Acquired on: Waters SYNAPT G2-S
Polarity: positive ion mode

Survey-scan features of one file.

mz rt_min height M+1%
511.282 23.48 1.6e2 -
505.264 23.49 2.2e2 -
492.278 23.49 1.6e2 -
167.153 23.49 2.3e2 -
319.243 23.50 2.4e2 -
448.256 23.50 2.2e2 -
341.091 23.50 1.5e2 -
414.289 23.50 2.0e2 -
484.349 23.50 1.7e2 -
139.122 23.50 2.4e2 -
256.965 23.51 2.4e2 -
421.236 23.51 2.3e2 -
484.342 23.51 2.9e2 -
124.024 23.51 1.5e2 -
308.709 23.52 2.0e2 -
448.252 23.52 2.0e2 -
337.247 23.52 1.7e2 -
111.092 23.54 2.4e2 -
279.094 23.54 2.1e2 -
129.102 23.54 1.8e2 -
505.270 23.54 1.4e2 -
147.010 23.54 1.4e2 -
227.141 23.54 1.3e2 -
301.283 23.54 2.1e2 -
175.626 23.54 2.1e2 -
492.280 23.54 2.1e2 -
171.113 23.54 1.8e2 -
432.299 23.54 2.2e2 -
279.091 23.54 1.8e2 -
256.965 23.55 1.9e2 -
343.296 23.55 1.6e2 -
150.113 23.56 1.4e2 -
634.318 23.56 1.3e2 -
513.309 23.56 1.6e2 -
325.213 23.56 1.6e2 -
209.131 23.56 1.5e2 -
331.214 23.57 3.1e2 54
338.254 23.57 1.4e2 -
364.734 23.57 1.8e2 -
468.321 23.57 2.9e2 -
448.254 23.58 2.2e2 -
447.270 23.58 1.5e2 -
373.315 23.58 2.0e2 -
504.276 23.58 1.4e2 -
229.049 23.58 1.4e2 -
489.293 23.58 2.4e2 -
448.248 23.58 1.6e2 -
524.367 23.61 2.3e2 -
948.656 23.63 1.3e2 -
325.211 23.63 1.4e2 -
510.272 23.64 1.6e2 -
150.114 23.64 1.8e2 -
948.648 23.65 1.4e2 -
495.224 23.66 1.9e2 -
194.118 23.66 1.3e2 -
484.351 23.67 1.7e2 -
338.253 23.67 1.6e2 -
511.279 23.67 2.1e2 -
953.615 23.67 1.6e2 -
491.272 23.68 2.1e2 -
291.139 23.69 2.2e2 -
490.302 23.69 1.4e2 -
171.148 23.70 3.0e2 -
495.230 23.70 1.6e2 -
171.112 23.70 1.6e2 -
448.256 23.70 1.5e2 -
331.210 23.72 1.4e2 -
446.272 23.72 1.6e2 -
504.278 23.72 1.4e2 -
450.310 23.72 1.3e2 -
373.314 23.74 1.6e2 -
432.297 23.75 1.8e2 -
949.654 23.75 1.7e2 -
414.286 23.76 1.9e2 -
953.607 23.76 1.8e2 89
526.252 23.76 1.5e2 -
319.240 23.77 1.8e2 -
586.265 23.77 2.0e2 -
175.625 23.77 1.3e2 -
931.620 23.78 1.9e2 -
291.137 23.79 3.0e2 -
279.095 23.80 1.8e2 -
477.259 23.83 1.6e2 -
319.244 23.84 2.2e2 -
342.720 23.84 2.4e2 -
308.708 23.84 1.3e2 -
205.162 23.85 1.9e2 -
338.252 23.86 3.0e2 -
634.314 23.86 2.1e2 -
209.132 23.86 1.4e2 -
970.569 23.86 1.4e2 -
586.264 23.86 1.6e2 -
125.108 23.86 1.3e2 -
149.024 23.87 1.4e2 -
448.249 23.87 1.7e2 -
227.141 23.87 1.5e2 -
194.118 23.87 1.5e2 -
448.256 23.88 1.8e2 -
495.228 23.89 2.6e2 49
147.010 23.89 1.9e2 -
955.603 23.89 1.5e2 -
59.061 23.90 2.4e2 -
319.244 23.90 2.0e2 -
955.621 23.90 1.4e2 -
490.303 23.91 3.0e2 -
150.112 23.91 2.3e2 -
513.311 23.91 1.6e2 -
969.577 23.91 1.5e2 -
514.294 23.91 2.1e2 -
450.311 23.92 2.5e2 -
931.628 23.92 2.2e2 -
165.070 23.92 1.9e2 -
976.584 23.92 1.5e2 -
477.263 23.92 1.4e2 -
274.179 23.92 2.6e2 -
244.641 23.93 1.3e2 -
975.582 23.93 2.1e2 -
342.721 23.93 1.6e2 -
256.964 23.93 1.5e2 -
229.050 23.93 1.4e2 -
156.076 23.93 1.3e2 -
954.608 23.93 2.7e2 -
495.223 23.93 1.9e2 -
373.313 23.93 1.9e2 -
325.211 23.93 1.6e2 -
511.287 23.94 1.6e2 -
634.313 23.94 1.5e2 -
447.271 23.94 2.5e2 -
194.116 23.95 1.5e2 -
421.235 23.96 1.7e2 -
526.252 23.97 2.4e2 -
279.092 23.97 2.3e2 -
320.246 23.97 1.7e2 -
463.245 23.97 1.3e2 -
975.574 23.97 1.4e2 -
558.321 23.97 2.1e2 -
511.372 23.98 1.6e2 -
244.642 23.98 1.8e2 -
495.231 23.98 1.8e2 -
325.215 23.98 1.5e2 -
308.708 23.99 1.9e2 -
229.051 23.99 1.7e2 -
373.314 24.00 2.5e2 -
511.377 24.00 2.6e2 -
450.312 24.00 2.3e2 -
149.024 24.00 1.8e2 -
495.227 24.01 3.0e2 -
238.643 24.01 1.5e2 -
205.162 24.02 2.2e2 -
505.276 24.02 2.0e2 -
975.588 24.02 1.8e2 -
969.566 24.02 1.5e2 -
355.261 24.06 1.6e2 -
402.733 24.06 1.4e2 -
104.071 24.06 1.4e2 -
495.231 24.08 2.7e2 -
279.094 24.08 2.0e2 -
954.609 24.08 1.8e2 -
325.211 24.08 2.3e2 -
194.118 24.08 1.7e2 -
256.964 24.08 1.6e2 -
492.283 24.09 2.9e2 -
949.656 24.09 2.3e2 88
175.625 24.09 2.5e2 -
586.264 24.10 2.3e2 -
511.282 24.10 2.1e2 -
949.645 24.10 1.6e2 -
301.678 24.10 2.2e2 -
240.229 24.11 1.3e2 -
150.112 24.11 2.2e2 -
432.205 24.13 1.4e2 -
124.025 24.13 1.4e2 -
274.680 24.14 2.1e2 -
244.641 24.14 2.1e2 -
448.255 24.14 2.5e2 -
477.261 24.14 2.0e2 -
308.708 24.15 3.0e2 -
432.304 24.15 2.7e2 -
953.612 24.15 2.1e2 -
492.281 24.15 1.9e2 -
325.212 24.15 2.5e2 -
149.024 24.15 1.8e2 -
355.264 24.15 1.8e2 -
274.180 24.15 2.1e2 -
229.051 24.15 1.5e2 -
511.283 24.16 2.3e2 -
342.722 24.16 2.0e2 -
505.275 24.16 1.8e2 -
505.263 24.16 1.8e2 -
948.657 24.17 2.4e2 -
504.256 24.17 2.3e2 -
447.268 24.17 2.3e2 -
450.311 24.17 2.5e2 -
240.231 24.17 2.3e2 -
477.266 24.17 2.0e2 -
59.061 24.17 1.6e2 -
319.239 24.17 2.1e2 -
139.124 24.18 2.6e2 -
514.294 24.18 1.4e2 -
205.162 24.18 1.9e2 -
171.113 24.18 1.9e2 -
325.211 24.18 1.9e2 -
308.709 24.18 3.0e2 -
338.255 24.18 2.5e2 -
227.141 24.18 1.5e2 -
448.254 24.19 2.5e2 -
167.154 24.20 2.2e2 -
953.601 24.20 1.8e2 42
463.240 24.20 1.4e2 -
421.235 24.21 2.8e2 -
125.108 24.21 2.0e2 -
489.264 24.21 1.3e2 -
495.229 24.22 3.1e2 -
446.271 24.22 3.1e2 -
308.710 24.22 1.7e2 -
171.149 24.23 2.3e2 -
129.101 24.23 2.7e2 -
194.117 24.23 1.7e2 -
365.209 24.24 1.6e2 -
338.255 24.25 1.4e2 -
432.300 24.28 2.5e2 -
505.262 24.28 2.2e2 -
477.261 24.28 1.4e2 -
158.013 24.28 2.7e2 -
492.278 24.28 2.5e2 -
373.271 24.28 1.7e2 -
279.094 24.29 2.0e2 -
526.252 24.29 1.9e2 -
256.966 24.30 1.6e2 -
511.283 24.30 1.7e2 -
187.126 24.30 1.3e2 -
495.228 24.31 2.8e2 -
492.277 24.31 2.7e2 -
124.025 24.31 1.6e2 -
147.011 24.31 1.8e2 -
244.643 24.32 1.6e2 -
373.315 24.32 2.7e2 -
171.111 24.32 1.7e2 -
194.117 24.32 2.5e2 -
325.211 24.33 1.9e2 -
171.148 24.33 3.0e2 -
504.267 24.34 2.6e2 -
338.257 24.34 1.6e2 -
447.273 24.34 1.3e2 -
373.275 24.34 2.7e2 -
256.965 24.34 1.5e2 -
291.133 24.34 1.5e2 -
187.127 24.35 2.2e2 -
447.261 24.35 2.4e2 -
492.280 24.35 1.9e2 -
331.214 24.36 2.8e2 -
308.709 24.36 1.4e2 -
365.212 24.37 1.5e2 -
337.253 24.37 3.1e2 -
240.230 24.38 1.5e2 -
373.272 24.39 2.7e2 -
205.161 24.39 1.3e2 -
489.296 24.39 3.0e2 -
139.122 24.40 1.6e2 -
373.313 24.41 1.6e2 -
129.103 24.42 1.9e2 -
170.128 24.42 3.0e2 -
463.247 24.42 1.5e2 -
446.268 24.42 3.1e2 47
489.302 24.43 2.6e2 -
192.159 24.43 1.4e2 -
331.214 24.43 2.4e2 -
449.312 24.43 2.4e2 -
331.211 24.44 1.5e2 -
374.275 24.44 2.0e2 -
301.283 24.44 1.7e2 -
125.109 24.45 1.5e2 -
240.232 24.45 2.2e2 -
446.266 24.46 2.9e2 -
483.339 24.46 1.9e2 -
158.011 24.46 1.9e2 -
468.321 24.47 1.3e2 -
139.125 24.47 1.5e2 -
274.178 24.47 1.4e2 -
139.123 24.50 2.0e2 -
373.316 24.50 1.9e2 -
514.293 24.50 1.8e2 -
129.101 24.51 2.3e2 -
449.306 24.51 1.7e2 -
373.313 24.51 1.8e2 -
147.010 24.52 1.4e2 -
483.344 24.52 2.0e2 -
199.181 24.52 1.8e2 -
205.162 24.53 2.2e2 -
124.024 24.53 1.3e2 -
504.268 24.53 1.6e2 -
492.280 24.54 2.2e2 -
427.324 24.54 2.0e2 -
156.077 24.54 1.6e2 -
373.313 24.55 1.4e2 -
488.297 24.55 3.0e2 -
391.283 24.55 1.8e2 -
483.342 24.56 1.9e2 -
150.112 24.57 1.8e2 -
463.247 24.57 1.4e2 -
256.964 24.57 1.6e2 -
279.094 24.58 2.3e2 -
495.226 24.58 3.0e2 -
331.214 24.58 2.1e2 -
229.050 24.58 1.4e2 -
467.323 24.59 1.8e2 -
104.071 24.59 1.6e2 -
427.325 24.59 1.8e2 -
373.310 24.59 2.1e2 -
431.299 24.59 1.9e2 -
194.117 24.61 2.5e2 -
467.319 24.61 2.0e2 -
150.112 24.61 2.1e2 -
157.975 24.61 2.0e2 -
427.326 24.61 2.3e2 -
421.233 24.61 1.9e2 -
240.231 24.62 2.6e2 -
205.162 24.62 2.1e2 -
139.123 24.62 2.4e2 -
244.642 24.62 1.4e2 -
466.308 24.62 1.9e2 -
125.107 24.63 1.6e2 -
446.269 24.63 2.4e2 -
149.023 24.64 1.8e2 -
377.177 24.64 1.6e2 -
59.060 24.64 1.7e2 -
372.303 24.64 1.7e2 -
448.307 24.64 1.6e2 -
343.223 24.65 1.8e2 -
187.126 24.65 1.3e2 -
448.302 24.65 2.7e2 -
427.322 24.65 2.2e2 -
240.232 24.65 2.2e2 -
279.093 24.67 2.1e2 -
513.307 24.67 1.4e2 -
325.212 24.67 1.6e2 -
391.283 24.67 2.5e2 -
125.107 24.67 1.6e2 -
301.283 24.68 2.0e2 -
373.312 24.68 1.7e2 -
124.024 24.68 1.4e2 -
147.011 24.68 1.4e2 -
412.282 24.69 2.1e2 -
194.118 24.69 1.9e2 -
129.102 24.69 2.3e2 -
157.975 24.73 1.4e2 -
412.285 24.74 1.7e2 -
256.964 24.75 2.2e2 -
430.294 24.75 1.7e2 -
230.248 24.76 1.5e2 -
175.626 24.76 1.9e2 -
337.254 24.76 1.4e2 -
301.282 24.77 1.9e2 -
325.212 24.77 1.7e2 -
331.210 24.77 1.9e2 -
447.270 24.78 1.9e2 -
139.123 24.78 2.3e2 -
256.961 24.78 1.6e2 -
205.162 24.78 1.9e2 -
466.309 24.79 1.3e2 -
492.279 24.80 2.9e2 -
175.626 24.80 1.8e2 -
356.260 24.80 1.7e2 -
427.331 24.80 1.4e2 -
194.118 24.82 1.8e2 -
446.266 24.82 2.8e2 -
149.022 24.82 1.4e2 -
357.270 24.83 2.2e2 -
150.112 24.83 2.2e2 -
337.252 24.83 2.4e2 -
373.312 24.83 1.7e2 -
495.232 24.84 1.7e2 -
59.061 24.84 2.1e2 -
513.309 24.84 2.0e2 -
171.149 24.84 2.8e2 -
447.264 24.85 2.1e2 -
558.318 24.85 1.5e2 -
199.180 24.85 1.4e2 -
149.025 24.85 2.1e2 -
342.721 24.85 1.4e2 -
139.123 24.86 2.2e2 -
301.285 24.86 1.6e2 -
477.258 24.86 1.5e2 -
514.293 24.88 1.4e2 -
240.233 24.88 2.3e2 -
175.626 24.88 2.2e2 -
373.312 24.88 1.5e2 -
513.306 24.89 1.8e2 -
325.211 24.89 1.6e2 -
301.286 24.91 1.5e2 -
229.051 24.91 1.8e2 -
331.214 24.94 2.0e2 -
558.317 24.94 1.8e2 -
158.011 24.95 2.1e2 -
373.313 24.95 1.8e2 -
421.237 24.95 1.4e2 -
125.107 24.96 1.5e2 -
205.162 24.96 1.6e2 -
156.077 24.97 1.5e2 -
